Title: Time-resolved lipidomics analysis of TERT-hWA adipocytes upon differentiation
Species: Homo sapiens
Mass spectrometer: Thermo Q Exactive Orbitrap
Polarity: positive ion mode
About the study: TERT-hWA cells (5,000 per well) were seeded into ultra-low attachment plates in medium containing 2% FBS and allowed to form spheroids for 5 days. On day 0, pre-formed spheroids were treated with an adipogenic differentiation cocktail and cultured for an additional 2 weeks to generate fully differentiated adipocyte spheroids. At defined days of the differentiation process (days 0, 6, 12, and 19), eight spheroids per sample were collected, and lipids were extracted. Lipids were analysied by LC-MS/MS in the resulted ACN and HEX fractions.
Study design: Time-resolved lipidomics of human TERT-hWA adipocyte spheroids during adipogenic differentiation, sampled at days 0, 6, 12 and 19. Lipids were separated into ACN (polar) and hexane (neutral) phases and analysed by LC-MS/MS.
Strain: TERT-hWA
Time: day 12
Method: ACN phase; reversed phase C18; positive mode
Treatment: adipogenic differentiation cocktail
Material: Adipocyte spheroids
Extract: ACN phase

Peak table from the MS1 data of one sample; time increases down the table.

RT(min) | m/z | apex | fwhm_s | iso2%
7.11 | 293.2884 | 2.8e4 | 29 | -
7.16 | 580.2287 | 1.7e5 | 24 | 26
7.16 | 480.8412 | 9.4e4 | 369 | -
7.16 | 371.1014 | 5.0e4 | 32 | -
7.16 | 390.2491 | 4.4e4 | 414 | -
7.16 | 400.9034 | 3.9e4 | 160 | -
7.16 | 332.2435 | 3.4e4 | 85 | -
7.16 | 295.1155 | 2.8e4 | 29 | -
7.20 | 1187.6819 | 7.8e4 | 11 | -
7.20 | 448.4003 | 5.5e4 | 37 | -
7.20 | 673.5285 | 4.1e4 | 19 | -
7.20 | 702.5364 | 3.0e4 | 37 | -
7.20 | 476.9055 | 2.9e4 | 29 | -
7.20 | 492.8852 | 2.9e4 | 29 | -
7.24 | 647.4232 | 1.7e5 | 11 | -
7.24 | 710.4915 | 1.1e5 | 13 | -
7.24 | 420.4053 | 8.2e4 | 42 | -
7.24 | 640.8342 | 7.1e4 | 296 | -
7.24 | 505.8632 | 6.9e4 | 320 | -
7.24 | 369.1891 | 3.2e4 | 19 | -
7.24 | 563.8221 | 2.8e4 | 48 | -
7.29 | 1159.6861 | 1.5e5 | 13 | -
7.29 | 1138.7567 | 1.1e5 | 11 | -
7.29 | 375.0668 | 3.6e4 | 235 | -
7.29 | 252.1810 | 3.2e4 | 133 | -
7.33 | 759.5025 | 3.5e4 | 21 | -
7.33 | 308.2073 | 3.2e4 | 119 | -
7.33 | 283.1906 | 3.1e4 | 40 | -
7.38 | 515.8924 | 9.3e4 | 278 | -
7.38 | 510.3562 | 9.2e4 | 40 | -
7.38 | 684.8039 | 4.6e4 | 258 | -
7.38 | 368.8719 | 3.2e4 | 35 | -
7.38 | 604.7906 | 3.2e4 | 96 | -
7.38 | 620.7762 | 3.1e4 | 37 | -
7.38 | 344.2071 | 3.1e4 | 88 | -
7.42 | 859.6066 | 1.2e5 | 37 | -
7.42 | 534.4525 | 9.2e4 | 45 | -
7.42 | 834.7659 | 3.6e4 | 61 | -
7.42 | 273.1388 | 3.1e4 | 29 | -
7.42 | 283.1755 | 3.0e4 | 53 | -
7.42 | 453.8614 | 2.8e4 | 32 | -
7.47 | 534.3953 | 1.4e5 | 11 | -
7.47 | 548.4681 | 1.3e5 | 42 | -
7.47 | 520.4370 | 9.7e4 | 50 | -
7.47 | 641.8380 | 5.3e4 | 304 | -
7.47 | 486.7978 | 2.6e4 | 24 | -
7.51 | 828.8103 | 7.6e4 | 184 | -
7.51 | 376.3788 | 5.2e4 | 35 | -
7.51 | 514.8761 | 4.6e4 | 151 | -
7.51 | 818.7819 | 4.3e4 | 224 | -
7.51 | 314.2326 | 2.9e4 | 24 | -
7.51 | 366.2642 | 2.7e4 | 27 | -
7.55 | 548.8289 | 7.6e4 | 291 | -
7.55 | 446.8882 | 6.0e4 | 302 | -
7.55 | 327.3818 | 3.3e4 | 106 | -
7.55 | 313.2358 | 3.3e4 | 82 | -
7.55 | 289.1792 | 3.1e4 | 16 | -
7.55 | 288.9555 | 3.1e4 | 64 | -
7.55 | 480.1591 | 2.7e4 | 16 | -
7.60 | 363.9301 | 6.6e4 | 294 | -
7.60 | 571.3790 | 5.1e4 | 11 | -
7.60 | 536.1663 | 4.4e4 | 165 | -
7.60 | 582.8634 | 3.1e4 | 32 | -
7.60 | 820.7801 | 2.8e4 | 21 | -
7.64 | 682.8066 | 7.3e4 | 269 | -
7.64 | 444.4054 | 6.2e4 | 40 | -
7.64 | 886.7692 | 3.3e4 | 45 | -
7.69 | 750.7942 | 6.2e4 | 245 | -
7.69 | 472.4378 | 6.1e4 | 29 | -
7.69 | 385.1540 | 2.8e4 | 16 | -
7.69 | 672.7779 | 2.7e4 | 24 | -
7.73 | 709.8255 | 4.4e4 | 192 | -
7.73 | 776.8072 | 4.4e4 | 261 | -
7.73 | 541.4513 | 3.6e4 | 45 | -
7.73 | 844.7946 | 3.0e4 | 27 | -
7.73 | 326.2688 | 2.6e4 | 29 | -
7.78 | 778.5390 | 1.7e5 | 21 | -
7.78 | 307.1902 | 5.6e4 | 37 | -
7.82 | 764.5446 | 7.2e4 | 18 | -
7.82 | 729.5287 | 4.2e4 | 26 | -
7.82 | 385.8733 | 3.6e4 | 98 | -
7.82 | 421.8894 | 2.9e4 | 24 | -
7.82 | 974.8152 | 2.8e4 | 27 | -
7.82 | 374.8395 | 2.5e4 | 21 | -
7.86 | 495.8340 | 3.6e4 | 90 | -
7.86 | 340.9310 | 3.2e4 | 178 | -
7.86 | 489.8762 | 3.1e4 | 35 | -
7.86 | 365.3459 | 2.9e4 | 37 | -
7.91 | 463.3192 | 8.3e4 | 45 | -
7.91 | 309.1312 | 2.7e4 | 29 | -
7.95 | 499.3190 | 1.6e5 | 34 | -
7.95 | 575.5041 | 1.1e5 | 11 | -
7.95 | 589.3897 | 1.1e5 | 13 | -
7.95 | 728.5233 | 1.1e5 | 40 | -
7.95 | 857.5161 | 1.0e5 | 11 | -
7.95 | 835.5339 | 7.8e4 | 11 | -
7.95 | 879.4984 | 5.5e4 | 11 | -
7.95 | 448.4367 | 5.2e4 | 24 | -
7.95 | 463.3696 | 3.6e4 | 16 | -
7.95 | 259.1524 | 3.0e4 | 45 | -
